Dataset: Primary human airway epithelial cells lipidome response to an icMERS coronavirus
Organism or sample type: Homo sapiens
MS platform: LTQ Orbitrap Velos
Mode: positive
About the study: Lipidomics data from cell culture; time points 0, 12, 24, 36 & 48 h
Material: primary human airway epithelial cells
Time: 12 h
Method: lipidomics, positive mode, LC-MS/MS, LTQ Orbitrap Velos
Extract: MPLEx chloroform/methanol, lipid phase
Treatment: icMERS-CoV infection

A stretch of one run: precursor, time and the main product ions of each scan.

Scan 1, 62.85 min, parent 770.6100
(184.0733,999)
(341.3046,36)
(367.3208,89)
(381.3362,337)
(390.2765,58)
(393.3358,43)
(629.5484,138)

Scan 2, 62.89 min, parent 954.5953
(184.0732,195)
(252.1747,56)
(264.2671,34)
(350.1512,999)
(356.1034,68)
(364.1664,59)
(378.1825,280)
(392.1971,42)

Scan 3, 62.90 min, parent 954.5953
(252.2498,96)
(350.1732,999)
(356.1904,97)
(378.2563,299)
(392.2471,98)
(393.3156,104)
(395.3207,90)
(603.7512,76)
(605.7368,123)
(760.8831,80)
(859.7427,75)
(894.8126,71)
(936.0588,123)
(936.9349,221)

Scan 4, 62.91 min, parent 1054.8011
(426.2441,725)
(442.2177,226)
(449.2596,402)
(450.2149,387)
(451.2564,158)
(452.3571,170)
(454.3250,214)
(466.2589,167)
(467.3200,163)
(468.2989,999)
(494.2587,189)
(603.7029,324)
(754.9613,142)
(1036.9061,426)

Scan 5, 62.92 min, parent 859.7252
(184.0069,999)
(673.7740,50)
(674.7300,534)
(696.8372,35)
(697.8525,90)
(800.8167,34)
(801.7584,93)
(841.8265,202)

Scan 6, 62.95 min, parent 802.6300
(184.1085,342)
(659.7494,59)
(660.7771,128)
(661.7562,999)
(662.4873,33)

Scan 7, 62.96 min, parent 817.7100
(184.0597,999)
(185.0377,180)
(186.0504,66)
(632.7091,205)
(799.7810,213)

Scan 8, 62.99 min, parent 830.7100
(184.0529,213)
(185.0424,49)
(645.6895,169)
(668.1089,58)
(668.7742,999)
(689.7957,69)
(771.6792,37)
(787.7637,97)
(812.8911,108)

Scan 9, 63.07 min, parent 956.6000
(184.0731,69)
(252.2683,138)
(264.2684,999)
(282.2788,150)
(350.1511,98)
(351.1538,73)
(356.1049,141)
(370.1196,92)
(614.6245,39)
(616.6388,68)
(632.6324,86)

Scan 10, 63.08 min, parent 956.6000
(264.2529,413)
(350.2379,142)
(351.2523,131)
(356.2332,117)
(370.2443,88)
(561.5972,39)
(602.8080,36)
(614.7117,999)
(616.8173,174)
(632.7244,942)
(794.9388,208)
(938.2107,82)
(939.0043,115)
(939.8657,37)

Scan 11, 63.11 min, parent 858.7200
(184.0282,229)
(673.7225,999)
(695.8251,91)
(696.8093,586)
(799.9272,36)
(800.7543,111)
(840.8651,231)

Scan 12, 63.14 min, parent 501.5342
(132.1183,999)
(371.0949,160)
(483.5678,50)
(484.3778,33)

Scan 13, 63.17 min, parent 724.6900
(340.1118,228)
(364.3442,59)
(368.4500,75)
(601.7053,40)
(627.7402,40)
(666.7844,61)
(681.6652,68)
(685.9503,32)
(706.9222,156)
(708.4552,999)

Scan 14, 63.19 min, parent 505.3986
(151.1681,93)
(153.1494,52)
(193.1793,81)
(224.2480,47)
(281.3241,54)
(337.4146,79)
(379.4409,90)
(417.1385,56)
(429.5208,47)
(463.5231,74)
(469.5581,109)
(486.4684,81)
(487.5239,999)
(488.4970,179)

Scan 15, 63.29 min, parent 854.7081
(184.0337,385)
(669.6936,74)
(671.6183,55)
(713.8020,93)
(794.7842,70)
(795.7238,999)
(836.9202,120)
(837.7638,91)

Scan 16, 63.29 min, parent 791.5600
(184.0732,999)
(185.0769,238)
(186.0775,115)

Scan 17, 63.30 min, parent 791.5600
(184.0279,285)
(185.0536,84)
(605.8240,109)
(606.6683,999)
(650.8437,44)
(773.8375,51)

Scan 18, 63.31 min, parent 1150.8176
(520.4218,192)
(522.4299,999)
(546.3586,314)
(547.4969,179)
(548.4293,549)
(561.6583,144)
(563.4064,321)
(564.3927,296)
(565.4588,203)
(566.5297,163)
(590.5002,159)
(645.8104,156)
(1133.1326,822)
(1134.0475,154)

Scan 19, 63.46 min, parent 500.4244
(482.5554,999)

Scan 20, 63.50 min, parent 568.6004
(267.3143,73)
(268.2930,66)
(282.3483,50)
(300.3647,284)
(312.3767,999)
(313.3408,39)
(549.7341,50)
(550.7123,300)
(551.6865,105)

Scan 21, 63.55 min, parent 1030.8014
(356.2766,157)
(426.2373,343)
(428.2858,705)
(448.4390,190)
(454.3131,850)
(470.3754,192)
(482.3726,180)
(625.6708,181)
(687.7186,475)
(723.6433,999)
(749.6445,144)
(751.6802,120)
(971.1661,136)
(1012.8912,342)

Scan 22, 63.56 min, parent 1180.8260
(523.5308,584)
(524.5190,464)
(552.3258,450)
(554.3644,338)
(566.4517,437)
(568.3103,393)
(576.4517,654)
(577.4271,671)
(578.4274,973)
(592.4504,363)
(594.4534,510)
(694.9180,337)
(1019.1128,344)
(1163.2146,999)

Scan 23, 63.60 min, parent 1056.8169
(356.3196,118)
(370.4493,35)
(374.3613,33)
(448.4807,36)
(452.3856,40)
(454.2647,999)
(468.3139,152)
(480.3811,35)
(482.4298,111)
(496.3572,44)
(508.5099,32)
(605.6555,52)
(801.8600,36)
(1039.0673,109)

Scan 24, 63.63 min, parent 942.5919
(258.1217,142)
(325.2319,66)
(353.3692,109)
(356.1474,999)
(379.2498,121)
(381.2087,84)
(429.3161,98)
(457.3759,174)
(483.3727,190)
(561.5333,237)
(691.5880,231)
(769.5027,523)
(923.9188,115)
(924.9534,199)

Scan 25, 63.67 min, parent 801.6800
(184.0188,999)
(185.0888,32)
(660.7345,427)
(783.7914,228)

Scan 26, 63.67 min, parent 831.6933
(184.0580,999)
(185.0603,137)
(647.8263,71)
(814.8514,536)

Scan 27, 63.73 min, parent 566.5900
(267.2915,999)
(281.3333,32)
(295.3395,35)
(300.3647,159)
(309.3758,35)
(548.6845,202)
(549.5908,45)

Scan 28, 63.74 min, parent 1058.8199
(446.1374,905)
(454.1738,792)
(455.2727,999)
(456.2293,581)
(468.3663,569)
(470.2911,323)
(472.3065,780)
(482.3279,780)
(498.2831,573)
(831.7079,376)
(998.9050,315)
(1000.7159,369)
(1040.3608,338)
(1041.1172,912)

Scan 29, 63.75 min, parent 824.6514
(184.0134,564)
(641.7689,56)
(683.7319,313)
(764.7511,196)
(765.7294,999)
(806.8020,37)

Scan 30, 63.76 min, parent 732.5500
(184.0973,999)
(339.4086,70)
(340.3568,100)
(341.3544,108)
(364.3220,666)
(365.3215,170)
(369.3960,183)
(392.3713,619)
(393.3796,459)
(394.3962,181)
(420.4304,117)
(591.6956,503)
(713.7753,124)
(714.7380,329)

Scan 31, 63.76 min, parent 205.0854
(101.9600,315)
(106.9162,384)
(115.8646,387)
(121.1014,677)
(130.1221,456)
(135.1163,999)
(149.1329,902)
(163.1146,353)
(163.1476,415)
(167.0511,304)
(178.8544,383)
(184.0705,526)
(194.1157,358)
(203.0855,752)

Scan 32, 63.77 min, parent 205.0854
(121.0929,190)
(149.1283,999)
(161.1595,53)
(163.9884,107)
(177.2101,165)
(177.8225,99)
(202.2547,48)

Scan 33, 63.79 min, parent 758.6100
(184.0826,58)
(281.0620,401)
(282.0107,50)
(341.0690,84)
(355.1838,75)
(364.3298,613)
(367.4006,230)
(392.3582,999)
(395.4120,238)
(415.1171,48)
(429.1461,265)
(503.1915,496)
(617.7398,47)
(740.7235,268)

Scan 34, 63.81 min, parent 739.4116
(340.0318,128)
(347.4042,203)
(365.4059,700)
(370.4522,999)
(608.8175,80)
(614.7185,31)
(720.6871,63)
(722.2113,529)

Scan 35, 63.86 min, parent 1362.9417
(595.5877,291)
(732.7289,378)
(753.3818,329)
(759.6509,309)
(776.5302,849)
(806.4794,326)
(846.9265,507)
(998.8401,387)
(1009.8419,336)
(1115.3623,836)
(1288.7716,408)
(1327.4712,415)
(1344.2252,437)
(1345.1541,999)

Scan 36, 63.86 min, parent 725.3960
(333.3487,127)
(334.3794,191)
(337.2643,131)
(339.9667,251)
(351.4024,496)
(352.3706,754)
(363.3292,273)
(364.2695,999)
(390.2849,616)
(594.7980,127)
(608.8397,132)
(707.6637,319)
(708.6388,817)
(709.4606,528)

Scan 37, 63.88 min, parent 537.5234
(141.1460,43)
(155.0883,47)
(225.2156,98)
(263.2702,76)
(281.2420,460)
(282.2435,188)
(297.2857,99)
(299.3495,59)
(396.4548,37)
(495.5211,93)
(504.1816,235)
(509.6762,61)
(518.7830,65)
(520.0424,999)

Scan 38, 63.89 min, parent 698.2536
(149.0448,680)
(167.0553,236)
(207.0319,51)
(221.0841,999)
(225.0428,926)
(227.0217,44)
(239.0947,713)
(281.0511,310)
(295.1028,461)
(299.0615,594)
(313.1136,92)
(355.0695,129)
(359.0291,33)
(369.1214,201)

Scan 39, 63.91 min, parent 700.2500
(149.0448,633)
(221.0842,999)
(222.0845,280)
(223.0806,332)
(225.0428,719)
(239.0947,769)
(241.0913,241)
(295.1029,571)
(296.1039,256)
(297.1003,363)
(299.0616,415)
(301.0586,274)
(369.1216,290)
(371.1195,329)

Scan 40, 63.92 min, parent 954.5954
(325.2473,234)
(365.2447,450)
(378.2675,185)
(392.2781,965)
(393.2812,650)
(429.4329,274)
(448.3634,259)
(561.5375,404)
(703.6805,231)
(760.7557,999)
(781.6683,398)
(859.7112,406)
(936.2505,287)
(937.0208,497)

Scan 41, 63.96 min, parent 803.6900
(184.0872,999)
(185.0799,251)
(186.0656,71)
(618.7754,39)
(660.6598,31)
(662.7944,86)
(785.8082,314)

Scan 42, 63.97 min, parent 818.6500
(184.1391,928)
(185.0556,279)
(186.0768,49)
(525.2877,30)
(631.8495,47)
(632.7367,75)
(633.6948,999)
(634.4912,34)
(759.8351,44)
(760.7632,68)
(775.7373,61)
(783.9451,35)
(800.9906,154)

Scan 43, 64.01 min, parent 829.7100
(184.0896,999)
(185.0809,146)
(186.0349,57)
(688.7731,40)
(770.8149,31)
(811.8204,315)

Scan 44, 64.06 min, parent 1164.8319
(436.4827,343)
(534.4351,355)
(560.4016,999)
(561.5952,521)
(562.3832,477)
(577.2781,516)
(578.2796,956)
(588.5020,451)
(660.7341,537)
(678.8856,350)
(826.6102,351)
(958.7568,569)
(1002.8646,405)
(1147.4133,476)

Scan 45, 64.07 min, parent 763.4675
(184.0176,256)
(185.0380,90)
(322.0121,261)
(323.0131,85)
(389.4030,154)
(390.4510,389)
(407.4866,357)
(408.4594,999)
(579.6232,42)
(640.7242,225)
(665.6959,55)
(745.7184,63)
(746.8495,216)
(747.6417,431)

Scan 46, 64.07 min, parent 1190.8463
(544.2214,140)
(560.4188,216)
(562.4368,323)
(576.2302,125)
(588.5106,999)
(604.5750,227)
(630.6106,238)
(703.8118,128)
(824.5618,116)
(901.1989,120)
(984.8809,172)
(1029.0527,167)
(1128.1991,232)
(1173.1252,328)

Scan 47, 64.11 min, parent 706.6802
(184.0379,999)
(184.8781,64)
(563.9429,32)
(565.7444,180)
(579.6036,36)
(580.5004,94)
(630.7324,249)
(646.1907,38)
(648.6642,420)
(650.8496,35)
(663.6804,38)
(687.8326,126)
(688.8528,416)
(689.8123,59)

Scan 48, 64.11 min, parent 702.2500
(149.0447,555)
(151.0415,244)
(221.0841,510)
(222.0842,268)
(223.0808,502)
(225.0429,515)
(226.0430,264)
(227.0389,390)
(239.0945,371)
(241.0915,338)
(297.1000,221)
(299.0616,204)
(301.0584,343)
(339.2892,999)

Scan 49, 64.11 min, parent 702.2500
(221.0663,222)
(222.0608,150)
(223.0504,230)
(295.0930,141)
(296.1042,134)
(297.0824,286)
(339.2998,244)
(364.2739,999)
(369.1322,120)
(371.1204,307)
(372.1499,194)
(373.2057,176)
(390.3561,159)
(685.0721,931)

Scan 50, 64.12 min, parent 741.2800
(109.1005,66)
(266.2838,672)
(267.2869,145)
(284.6888,56)
(290.2578,49)
(292.3002,57)
(294.3151,999)
(295.3185,286)
(297.2541,49)
(322.3463,96)
(370.4030,222)
(371.4075,288)
(546.2074,50)
(721.1682,52)

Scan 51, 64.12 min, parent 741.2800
(266.3265,199)
(294.3602,999)
(322.3836,138)
(420.4589,140)
(459.3432,133)
(600.7007,140)
(609.8860,384)
(679.0051,111)
(681.7827,226)
(697.6914,157)
(704.8501,120)
(722.7952,191)
(723.9276,502)
(724.8032,332)

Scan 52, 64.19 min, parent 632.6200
(95.0856,43)
(109.1012,34)
(135.1168,36)
(252.2686,87)
(253.2720,113)
(254.2755,35)
(264.2686,730)
(265.2720,999)
(266.2751,352)
(282.2792,161)
(283.2824,215)
(284.2853,80)
(602.6154,41)
(614.6157,117)

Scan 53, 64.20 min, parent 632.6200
(264.3093,250)
(265.3139,341)
(266.3209,130)
(283.3262,34)
(602.7581,158)
(613.7844,92)
(614.7336,999)
(615.4197,30)

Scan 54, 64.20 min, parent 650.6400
(339.4176,32)
(558.7097,35)
(614.8607,30)
(631.7872,45)
(632.7496,999)
(633.7328,84)

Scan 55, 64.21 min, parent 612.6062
(264.2832,999)
(366.4034,66)
(594.6880,70)

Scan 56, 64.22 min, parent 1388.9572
(456.3663,192)
(763.0060,217)
(775.4745,438)
(785.8953,257)
(841.4952,469)
(897.0999,247)
(1025.0879,999)
(1054.1123,203)
(1185.3199,350)
(1284.5896,231)
(1328.9219,375)
(1334.2653,603)
(1335.1100,248)
(1371.4490,325)

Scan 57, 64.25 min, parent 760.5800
(184.0391,999)
(364.3520,63)
(365.3007,87)
(392.3569,83)
(393.3727,136)
(394.3069,67)
(619.7124,567)
(742.7853,83)

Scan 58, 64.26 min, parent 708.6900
(184.1348,126)
(454.2327,66)
(464.5244,65)
(535.2621,62)
(589.7361,63)
(632.7691,393)
(649.8427,108)
(650.7802,722)
(662.7267,63)
(663.5408,723)
(673.6530,173)
(690.1758,344)
(690.8046,999)
(691.7190,267)

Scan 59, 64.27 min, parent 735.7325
(184.0391,927)
(185.0538,170)
(593.7551,35)
(594.8219,519)
(630.6964,494)
(631.7395,38)
(637.7316,33)
(648.7031,999)
(676.8722,37)
(677.8035,51)
(717.0081,81)
(717.7677,281)
(718.7893,130)
(719.7107,39)

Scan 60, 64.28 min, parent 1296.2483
(567.4225,553)
(674.5826,364)
(683.6718,999)
(684.4027,585)
(693.5300,587)
(703.5011,449)
(710.6973,415)
(721.6161,308)
(814.9304,416)
(909.7981,361)
(922.6572,497)
(1173.8383,457)
(1261.5918,378)
(1278.7677,558)

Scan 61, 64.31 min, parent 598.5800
(113.1421,259)
(118.1177,245)
(130.0890,247)
(240.2720,242)
(264.2682,999)
(273.2983,250)
(300.3258,501)
(308.7883,214)
(329.3593,387)
(385.7338,248)
(396.8365,259)
(399.9936,235)
(463.9851,229)
(593.9118,224)

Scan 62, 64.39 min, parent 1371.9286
(648.5953,467)
(732.8018,655)
(742.6514,637)
(758.5316,708)
(759.5522,999)
(797.4292,634)
(824.7374,764)
(825.7638,452)
(1071.2534,497)
(1218.1982,592)
(1282.1636,489)
(1294.0863,815)
(1328.6721,844)
(1353.8018,882)

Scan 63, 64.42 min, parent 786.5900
(184.0227,999)
(390.3413,150)
(391.3325,201)
(392.3434,198)
(393.3738,174)
(394.3839,89)
(396.4442,73)
(397.4025,35)
(447.4372,40)
(448.4555,41)
(504.4800,38)
(645.7478,656)
(767.8304,45)
(768.7574,155)

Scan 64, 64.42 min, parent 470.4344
(338.3779,6)
(470.4354,999)

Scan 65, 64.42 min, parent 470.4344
(300.3295,709)
(451.7159,999)
(452.5503,917)
(453.3760,706)

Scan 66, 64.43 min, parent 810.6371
(95.0855,77)
(109.1011,48)
(146.9816,223)
(184.0732,999)
(264.2685,144)
(292.2998,74)
(339.2886,55)
(365.3046,122)
(390.2765,106)
(393.3356,126)
(421.3672,620)
(605.5485,82)
(627.5286,129)
(751.5112,42)

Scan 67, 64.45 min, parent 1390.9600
(784.8285,600)
(797.6266,316)
(825.7157,581)
(826.6187,301)
(843.5813,999)
(844.6414,756)
(872.9664,440)
(1027.0908,311)
(1066.9189,301)
(1131.7313,358)
(1321.6678,322)
(1344.9054,451)
(1372.3226,565)
(1373.2627,833)

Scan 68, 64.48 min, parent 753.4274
(340.1193,161)
(361.3993,371)
(363.3893,55)
(364.3129,45)
(379.3839,999)
(390.3420,273)
(391.3265,183)
(697.6776,254)
(709.6472,112)
(710.6873,33)
(734.8348,107)
(735.8545,257)
(736.5256,327)

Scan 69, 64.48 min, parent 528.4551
(206.1537,161)
(262.1586,18)
(436.3935,403)
(437.4014,111)
(528.4558,999)

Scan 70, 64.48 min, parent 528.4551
(189.1133,31)
(206.1737,239)
(262.1356,44)
(436.4725,999)
(437.4780,308)
(510.5395,37)

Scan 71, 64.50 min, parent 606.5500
(264.3164,252)
(265.2807,385)
(266.2883,167)
(283.3095,41)
(339.3967,33)
(514.7199,59)
(532.7369,63)
(575.7807,49)
(576.7880,144)
(587.7750,265)
(588.7423,999)

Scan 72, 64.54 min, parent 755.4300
(361.4066,327)
(363.4120,311)
(364.3160,617)
(365.4107,373)
(379.4165,984)
(380.4253,485)
(381.4492,704)
(390.3603,461)
(391.3740,369)
(392.3832,549)
(393.3081,295)
(736.8342,296)
(737.8368,999)
(738.5894,701)

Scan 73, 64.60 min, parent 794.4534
(184.1686,191)
(404.4769,81)
(521.5095,69)
(538.8817,47)
(611.7750,110)
(613.8503,80)
(614.8239,375)
(632.8527,188)
(653.6112,402)
(670.8378,478)
(735.6707,999)
(751.6318,450)
(776.2609,120)
(776.9115,200)

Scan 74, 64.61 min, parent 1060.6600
(406.3657,850)
(430.4090,345)
(434.3971,322)
(446.2917,395)
(448.4089,322)
(450.4397,252)
(458.4557,298)
(483.5381,375)
(484.3667,241)
(499.4691,307)
(605.7164,263)
(1000.8136,329)
(1042.2557,257)
(1043.2397,999)

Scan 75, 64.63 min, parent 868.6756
(184.0047,999)
(497.6579,332)
(498.6626,209)
(499.7135,36)
(603.6341,89)
(683.7202,341)
(727.9070,45)
(770.7834,32)
(781.6871,60)
(808.7834,135)
(809.7222,158)
(810.7505,47)
(849.8943,37)
(850.8807,96)

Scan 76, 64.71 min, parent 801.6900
(184.0591,999)
(185.0183,52)
(660.7483,274)
(783.8645,222)

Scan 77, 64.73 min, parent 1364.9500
(685.6216,274)
(758.5605,343)
(762.7644,999)
(868.8854,580)
(1006.6411,280)
(1103.5842,428)
(1147.5630,395)
(1180.2415,288)
(1249.3143,468)
(1271.1946,297)
(1278.6498,377)
(1321.2349,368)
(1330.1738,509)
(1337.4170,301)

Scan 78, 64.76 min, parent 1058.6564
(339.1600,103)
(415.5019,106)
(448.3070,246)
(454.2813,614)
(468.5091,261)
(482.3997,999)
(496.4328,120)
(723.7252,198)
(749.5933,163)
(755.4739,162)
(816.7047,133)
(885.8378,206)
(963.8262,273)
(1042.0591,142)

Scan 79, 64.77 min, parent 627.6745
(132.1381,197)
(496.5450,999)

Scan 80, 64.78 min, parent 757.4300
(90.8872,57)
(95.0856,70)
(176.8303,60)
(184.0731,999)
(206.8140,62)
(208.9160,57)
(225.7575,63)
(368.3252,115)
(400.2503,65)
(426.4326,60)
(472.2752,63)
(496.5357,106)
(524.0592,69)
(699.4383,69)

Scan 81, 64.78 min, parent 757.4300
(364.4081,374)
(365.2825,257)
(367.4530,223)
(381.4572,622)
(390.3491,793)
(391.3947,758)
(392.4545,510)
(393.3842,461)
(418.4143,279)
(419.4279,177)
(616.7557,250)
(738.6284,122)
(739.8124,999)
(740.5839,519)

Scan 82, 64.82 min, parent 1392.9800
(496.4720,359)
(690.6952,328)
(770.7532,846)
(799.6891,999)
(804.3734,327)
(817.4326,331)
(818.5851,439)
(822.5752,404)
(843.6753,452)
(854.6016,341)
(940.6868,501)
(1054.1311,402)
(1357.1987,485)
(1375.3511,720)

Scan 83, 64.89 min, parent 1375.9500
(522.5769,178)
(764.4148,422)
(770.7057,280)
(778.7322,171)
(801.5487,235)
(843.6730,355)
(1165.8251,182)
(1214.0239,412)
(1244.3241,253)
(1245.2894,196)
(1269.8291,181)
(1315.1792,179)
(1340.3250,223)
(1358.0353,999)

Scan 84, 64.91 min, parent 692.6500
(183.9935,66)
(341.2821,142)
(391.3831,138)
(657.1274,74)
(657.7932,429)
(674.7131,999)
(675.6955,822)

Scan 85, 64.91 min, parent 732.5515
(184.0950,999)
(364.3267,134)
(365.3399,55)
(392.3772,185)
(393.3777,152)
(394.3744,67)
(496.7632,148)
(591.6865,219)
(713.7852,108)
(714.8132,159)

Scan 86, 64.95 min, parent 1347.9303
(577.8964,378)
(602.6268,138)
(643.9803,210)
(717.6962,253)
(743.9371,522)
(745.1805,397)
(820.9120,362)
(852.8708,230)
(1086.0580,136)
(1088.1527,130)
(1228.9567,124)
(1274.5231,173)
(1288.6652,251)
(1330.1986,999)

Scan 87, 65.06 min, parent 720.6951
(184.0148,823)
(577.7034,47)
(578.7333,43)
(579.7134,486)
(594.5362,51)
(605.5933,49)
(644.7910,321)
(660.5962,53)
(662.6584,537)
(684.9707,82)
(685.7825,174)
(701.8047,109)
(702.8260,999)
(703.7657,344)

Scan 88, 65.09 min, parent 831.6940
(184.0542,999)
(646.7109,50)
(688.8313,50)
(689.8887,52)
(690.7656,250)
(813.7747,360)

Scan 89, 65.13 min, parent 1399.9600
(548.6104,414)
(549.6240,198)
(577.5890,276)
(578.6188,273)
(822.7371,538)
(823.7310,803)
(824.6224,863)
(825.6508,503)
(850.6163,286)
(851.5696,628)
(852.6351,999)
(853.7361,488)
(951.1560,220)
(1146.9736,200)

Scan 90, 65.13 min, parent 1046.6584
(325.2753,407)
(406.2725,708)
(407.3208,343)
(429.3225,287)
(434.3780,390)
(457.3491,320)
(490.4470,424)
(550.7078,877)
(561.4584,537)
(587.5482,328)
(665.5701,443)
(717.6013,283)
(795.6859,430)
(873.6489,999)

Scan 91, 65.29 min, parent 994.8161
(356.1035,106)
(378.1790,34)
(379.1886,31)
(392.1954,58)
(406.2138,522)
(407.2168,86)
(408.2257,42)
(434.2448,999)
(496.5468,65)
(497.5477,326)
(498.5518,313)
(499.5540,103)
